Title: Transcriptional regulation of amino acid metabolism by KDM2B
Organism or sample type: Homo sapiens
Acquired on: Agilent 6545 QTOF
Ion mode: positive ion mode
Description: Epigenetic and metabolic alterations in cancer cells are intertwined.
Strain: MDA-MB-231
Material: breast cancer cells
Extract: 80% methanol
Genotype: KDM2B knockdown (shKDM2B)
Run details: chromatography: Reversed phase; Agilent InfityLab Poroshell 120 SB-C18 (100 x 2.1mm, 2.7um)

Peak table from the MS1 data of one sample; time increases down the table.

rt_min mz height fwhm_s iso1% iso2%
1.63 828.6475 6.8e5 3 - -
1.63 359.5209 4.1e5 5 - -
1.63 300.1195 3.3e5 3 - -
1.63 208.0809 2.5e5 5 - -
1.63 431.4465 2.3e5 74 - -
1.63 185.0760 2.0e5 4 - -
1.63 109.1013 1.5e5 17 - -
1.64 346.0452 1.4e6 7 - -
1.64 671.1481 4.6e5 3 - -
1.64 513.0626 4.2e5 3 - -
1.64 958.2217 3.0e5 3 - -
1.64 174.1273 2.7e5 38 - -
1.64 696.1415 2.4e5 3 - -
1.64 126.0548 2.3e5 57 - -
1.64 867.9975 2.0e5 8 - -
1.64 429.1543 1.5e5 3 - -
1.65 124.0584 9.6e5 8 - -
1.65 645.1482 7.2e5 4 32 -
1.65 946.7264 5.0e5 5 72 -
1.65 1100.2668 3.9e5 3 124 -
1.65 274.1038 3.0e5 5 - -
1.65 512.5584 2.9e5 3 - -
1.65 181.0441 2.5e5 3 - -
1.65 356.0741 2.4e5 8 - -
1.65 292.1132 2.4e5 3 - -
1.65 129.0657 2.1e5 8 - -
1.65 804.1754 2.0e5 5 - -
1.65 583.2008 1.9e5 5 - -
1.65 793.1858 1.9e5 4 - -
1.65 215.0804 1.7e5 3 - -
1.65 304.1133 1.6e5 6 - -
1.67 162.0216 8.6e5 4 - -
1.67 291.0627 7.1e5 3 - -
1.67 307.0824 4.7e5 7 - -
1.67 142.0318 4.5e5 3 - -
1.67 321.0856 4.0e5 5 - -
1.67 1086.7899 3.5e5 3 40 -
1.67 322.0692 3.3e5 5 - -
1.67 933.2470 3.3e5 3 69 -
1.67 131.0893 3.0e5 3 - -
1.67 393.0283 2.7e5 7 - -
1.67 613.2129 1.9e5 4 - -
1.67 735.1193 1.4e5 8 - -
1.68 1075.7998 5.4e5 3 80 -
1.68 669.0916 5.0e5 6 27 27
1.68 354.0951 4.9e5 10 - -
1.68 245.0584 4.9e5 5 - -
1.68 247.1397 3.4e5 5 - -
1.68 668.0862 3.2e5 5 - -
1.68 540.1593 2.3e5 4 - -
1.68 408.0157 2.3e5 5 - -
1.68 491.1558 2.1e5 6 - -
1.68 173.0904 2.0e5 5 - -
1.68 347.0488 1.9e5 7 - -
1.68 235.1685 1.6e5 22 - -
1.68 153.1269 1.5e5 5 - -
1.68 336.0850 1.5e5 6 - -
1.69 647.1635 6.1e5 5 - -
1.69 944.2370 4.4e5 6 66 -
1.69 144.6049 1.6e5 5 - -
1.70 205.0637 1.4e6 4 - -
1.70 158.0442 7.3e5 6 - -
1.70 113.0209 4.0e5 5 - -
1.70 508.1704 3.6e5 4 - -
1.70 361.0011 2.9e5 7 - -
1.70 451.0329 1.7e5 3 - -
1.71 251.0687 1.3e6 5 - -
1.71 221.9816 1.2e6 6 - -
1.71 198.0369 1.0e6 5 - -
1.71 134.0444 9.0e5 3 - -
1.71 190.9632 7.2e5 6 - -
1.71 659.1376 5.9e5 5 - -
1.71 362.0095 4.8e5 7 - -
1.71 412.1370 4.3e5 4 - -
1.71 254.5888 4.1e5 4 - -
1.71 207.9659 4.1e5 7 - -
1.71 815.0836 4.0e5 7 - -
1.71 653.1252 2.3e5 7 - -
1.71 283.2625 2.2e5 289 - -
1.71 95.0858 2.0e5 58 - -
1.71 396.9780 1.9e5 3 - -
1.71 190.1071 1.6e5 6 - -
1.72 101.0033 1.2e6 5 - -
1.72 379.1273 5.1e5 3 - -
1.72 473.1355 4.3e5 4 - -
1.72 233.9812 3.6e5 4 - -
1.72 650.9448 3.3e5 5 - -
1.72 91.0392 2.9e5 8 - -
1.72 269.2832 2.0e5 183 - -
1.72 192.9637 1.7e5 3 - -
1.72 397.9858 1.4e5 2 - -
1.73 80.0250 6.4e5 6 - -
1.73 157.0347 5.5e5 4 - -
1.73 203.2225 1.9e5 5 - -
1.73 325.1055 1.4e5 3 - -
1.75 368.1479 5.7e5 4 - -
1.75 187.1257 5.1e5 43 - -
1.75 282.1188 4.2e5 4 - -
1.75 529.9839 4.1e5 17 - -
1.75 302.1206 3.0e5 5 - -
